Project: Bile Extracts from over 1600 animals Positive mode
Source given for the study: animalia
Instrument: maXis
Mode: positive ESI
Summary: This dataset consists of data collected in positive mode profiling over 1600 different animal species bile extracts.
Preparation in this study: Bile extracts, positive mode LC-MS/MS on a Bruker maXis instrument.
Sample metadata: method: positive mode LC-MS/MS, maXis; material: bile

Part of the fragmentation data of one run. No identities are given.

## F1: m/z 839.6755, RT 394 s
175.1511 4 | 184.0755 14 | 189.1653 5 | 201.1664 5 | 203.1813 5 | 215.1828 6 | 243.2126 6 | 351.3025 28 | 352.3071 8 | 369.3141 50 | 370.3162 12 | 397.3088 13 | 398.3112 4 | 399.3232 100 | 400.3271 28 | 401.3286 5 | 415.3200 4 | 427.3158 6

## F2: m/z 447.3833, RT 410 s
109.1088 41 | 121.1072 34 | 137.1045 31 | 164.1127 36 | 165.1048 52 | 173.1369 32 | 213.1666 62 | 229.1978 39 | 231.1749 36 | 241.1960 45 | 242.1949 32 | 349.3479 34 | 417.3841 100 | 429.3779 67 | 430.3838 75 | 431.3944 49 | 445.3695 75 | 445.4235 35

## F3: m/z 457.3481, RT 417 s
105.0772 2 | 115.0417 25 | 121.0735 3 | 121.1059 2 | 149.1368 2 | 189.1689 3 | 191.1809 2 | 199.0558 6 | 201.0548 2 | 203.1825 4 | 235.1693 5 | 365.2982 3 | 424.3120 2 | 438.3986 2 | 454.3691 2 | 455.3456 3 | 455.3654 3 | 457.3483 100

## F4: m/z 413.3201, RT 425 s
95.0927 4 | 107.0901 3 | 119.0867 3 | 133.1062 4 | 135.1183 3 | 149.1359 3 | 161.0939 2 | 161.1376 4 | 173.0982 3 | 215.1876 3 | 277.2096 5 | 323.2776 3 | 396.4192 25 | 397.4180 10 | 411.2734 3 | 411.3322 8 | 411.3703 6 | 413.3204 100

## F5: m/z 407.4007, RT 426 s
109.0819 32 | 109.1080 7 | 112.0935 6 | 149.0283 3 | 155.1219 4 | 264.2649 4 | 348.3610 5 | 373.3540 4 | 375.3007 5 | 375.3728 84 | 376.3711 20 | 377.3700 3 | 389.3872 74 | 390.3903 21 | 391.3933 5 | 405.3329 5 | 405.4164 34 | 407.3961 100

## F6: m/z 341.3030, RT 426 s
95.0958 6 | 98.0684 4 | 109.1091 16 | 110.0687 5 | 123.0849 4 | 130.0738 5 | 134.1000 5 | 135.1023 4 | 135.1263 4 | 184.0452 4 | 184.0782 14 | 240.2691 5 | 264.2647 10 | 268.2900 4 | 327.0751 4 | 339.2365 5 | 339.2732 5 | 339.3666 100

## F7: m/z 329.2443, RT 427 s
99.0929 5 | 105.0683 8 | 107.0842 5 | 109.1059 8 | 121.1026 7 | 131.0888 11 | 133.1059 6 | 135.1206 11 | 145.1035 8 | 159.1214 9 | 161.1383 5 | 165.1373 8 | 175.1523 5 | 193.1278 7 | 215.1811 7 | 271.2396 6 | 289.2477 13 | 329.2440 100

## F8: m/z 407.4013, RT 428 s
109.0828 34 | 109.1028 4 | 110.0882 4 | 112.0937 8 | 126.0959 20 | 143.1183 4 | 149.0290 5 | 375.2666 4 | 375.3707 100 | 376.3780 25 | 377.3770 5 | 389.3018 4 | 389.3879 42 | 390.3336 5 | 390.3878 17 | 391.3333 5 | 405.4200 47 | 407.3961 98

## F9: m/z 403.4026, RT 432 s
150.1191 1 | 401.3922 2 | 403.4024 100

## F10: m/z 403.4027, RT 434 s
150.1170 1 | 401.3867 1 | 403.4025 100

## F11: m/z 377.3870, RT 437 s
121.0699 8 | 122.0697 1 | 138.0927 1 | 358.3454 13 | 359.3475 3 | 360.3525 1 | 375.3669 1 | 377.3871 100

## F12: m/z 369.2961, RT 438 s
95.0920 7 | 105.0774 8 | 109.1057 4 | 115.0365 4 | 119.0898 4 | 145.1055 5 | 147.1200 8 | 159.1190 8 | 175.1491 5 | 187.1515 6 | 217.1973 4 | 264.2733 5 | 322.3477 13 | 352.3903 39 | 353.3498 4 | 353.4043 6 | 367.3293 6 | 369.2932 100

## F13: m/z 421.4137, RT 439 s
109.0822 14 | 389.3867 100 | 390.3900 36 | 391.3952 4 | 401.3913 2 | 403.4008 7 | 404.4040 3 | 419.3661 5 | 419.4329 10 | 421.4116 64

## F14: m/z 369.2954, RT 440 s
146.1092 14 | 149.1287 9 | 189.1569 9 | 203.1430 9 | 227.1878 9 | 299.1972 8 | 322.2808 9 | 322.3490 43 | 323.3550 19 | 350.3722 12 | 351.3359 14 | 352.2287 9 | 352.2647 10 | 352.3274 9 | 352.3894 59 | 353.3963 17 | 367.3986 17 | 369.2938 100

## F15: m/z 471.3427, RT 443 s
130.0717 5 | 146.0641 5 | 149.1031 3 | 156.1029 10 | 159.0945 8 | 160.0782 3 | 164.1105 3 | 188.0729 25 | 189.0761 7 | 411.2725 3 | 437.3914 5 | 438.3246 3 | 453.3391 5 | 454.3388 3 | 468.3036 3 | 469.3511 9 | 469.4182 3 | 471.3413 100

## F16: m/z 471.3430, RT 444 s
146.0655 2 | 156.1111 4 | 159.1107 3 | 164.1164 3 | 165.0945 3 | 179.1116 2 | 188.0740 10 | 324.3005 4 | 437.3347 3 | 437.3835 5 | 441.4094 3 | 453.3394 7 | 454.3528 2 | 455.3782 2 | 455.4331 4 | 469.3488 10 | 469.4176 9 | 471.3416 100

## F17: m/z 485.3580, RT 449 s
145.0347 2 | 177.0577 4 | 178.0431 1 | 199.1257 1 | 205.1074 1 | 208.1329 1 | 264.2639 1 | 452.4060 1 | 465.4238 1 | 466.3652 1 | 468.3653 1 | 469.3859 1 | 471.4038 1 | 482.3535 1 | 483.3557 4 | 483.3794 4 | 485.3570 100

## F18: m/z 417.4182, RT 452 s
391.3982 1 | 417.4180 100

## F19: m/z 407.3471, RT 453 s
95.0891 2 | 121.0828 2 | 122.0640 2 | 123.1219 3 | 126.0954 2 | 139.0804 2 | 139.1167 2 | 153.0927 3 | 181.1255 4 | 195.1382 2 | 209.1561 3 | 223.1733 3 | 322.2935 3 | 375.3679 4 | 404.4058 6 | 405.3106 6 | 405.4170 100 | 407.3459 71

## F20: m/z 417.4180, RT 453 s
120.0856 2 | 180.1023 1 | 349.3601 1 | 377.3886 1 | 415.3795 1 | 417.4172 100

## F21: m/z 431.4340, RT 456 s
120.0870 1 | 166.0892 1 | 429.4224 1 | 431.4337 100

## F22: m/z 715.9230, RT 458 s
126.0597 8 | 138.0585 7 | 144.0690 7 | 168.0680 3 | 184.0762 100 | 185.0798 5 | 186.0784 20 | 204.0889 44 | 205.0912 4 | 264.2681 23 | 265.2747 4 | 282.2784 3 | 407.1656 3 | 435.3208 14 | 436.3272 3 | 502.4957 3 | 520.5052 15 | 521.5095 6

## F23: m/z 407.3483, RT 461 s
107.0905 3 | 123.1223 2 | 146.1001 2 | 154.0680 6 | 187.1544 2 | 257.2274 3 | 264.2659 3 | 338.3778 3 | 360.3465 3 | 362.2918 2 | 375.3666 4 | 389.3997 2 | 392.3154 4 | 404.3435 13 | 404.3973 3 | 405.3549 45 | 405.4172 100 | 407.3487 66

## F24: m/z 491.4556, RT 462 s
163.0859 3 | 165.1116 3 | 178.1115 21 | 179.1201 9 | 226.2533 13 | 264.2696 2 | 427.4044 3 | 444.4246 3 | 459.4271 100 | 460.4309 38 | 461.4367 8 | 472.4122 14 | 473.4356 7 | 474.4243 5 | 489.3050 2 | 489.3674 3 | 489.4401 8 | 491.4542 52

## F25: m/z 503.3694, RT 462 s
121.0679 6 | 146.0553 6 | 240.2686 8 | 291.2656 6 | 356.2811 6 | 415.4006 10 | 473.4279 13 | 473.4643 10 | 485.3556 31 | 486.3575 23 | 487.4542 9 | 487.4979 15 | 488.5145 8 | 500.3991 10 | 500.4870 11 | 501.3468 14 | 501.4528 12 | 503.3685 100

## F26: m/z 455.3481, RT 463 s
159.1185 4 | 189.1644 4 | 202.0872 4 | 202.1722 3 | 203.1445 3 | 295.2416 3 | 308.3366 4 | 340.3235 4 | 354.3123 3 | 354.3400 5 | 395.3892 3 | 437.3348 12 | 438.3479 6 | 452.3267 10 | 453.3140 9 | 453.3468 6 | 453.3999 8 | 455.3472 100

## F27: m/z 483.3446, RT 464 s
99.0979 19 | 107.0928 5 | 142.0905 11 | 169.0865 7 | 184.0759 7 | 264.2755 8 | 386.3627 5 | 405.4281 8 | 448.4378 12 | 462.3795 7 | 462.4054 6 | 480.3839 13 | 480.4201 11 | 480.4631 10 | 481.2411 5 | 481.3687 44 | 481.4497 11 | 483.3451 100

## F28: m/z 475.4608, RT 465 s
149.1118 51 | 150.1151 7 | 178.1025 2 | 443.4460 2 | 444.3936 2 | 445.4195 3 | 457.4495 100 | 458.4525 35 | 459.4554 7 | 473.4819 4 | 475.4596 72

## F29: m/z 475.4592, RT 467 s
149.1109 49 | 150.1125 6 | 443.4410 4 | 445.4281 3 | 457.4490 100 | 458.4532 33 | 459.4578 7 | 473.4791 4 | 475.4604 78

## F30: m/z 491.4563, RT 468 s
117.0389 2 | 145.0338 7 | 177.0574 17 | 178.1164 3 | 377.3878 5 | 444.3673 2 | 459.4262 14 | 460.4080 3 | 460.4361 3 | 461.4387 3 | 472.4090 3 | 473.4308 3 | 473.4836 3 | 474.4156 3 | 488.4131 3 | 488.4864 6 | 489.4477 6 | 491.4548 100
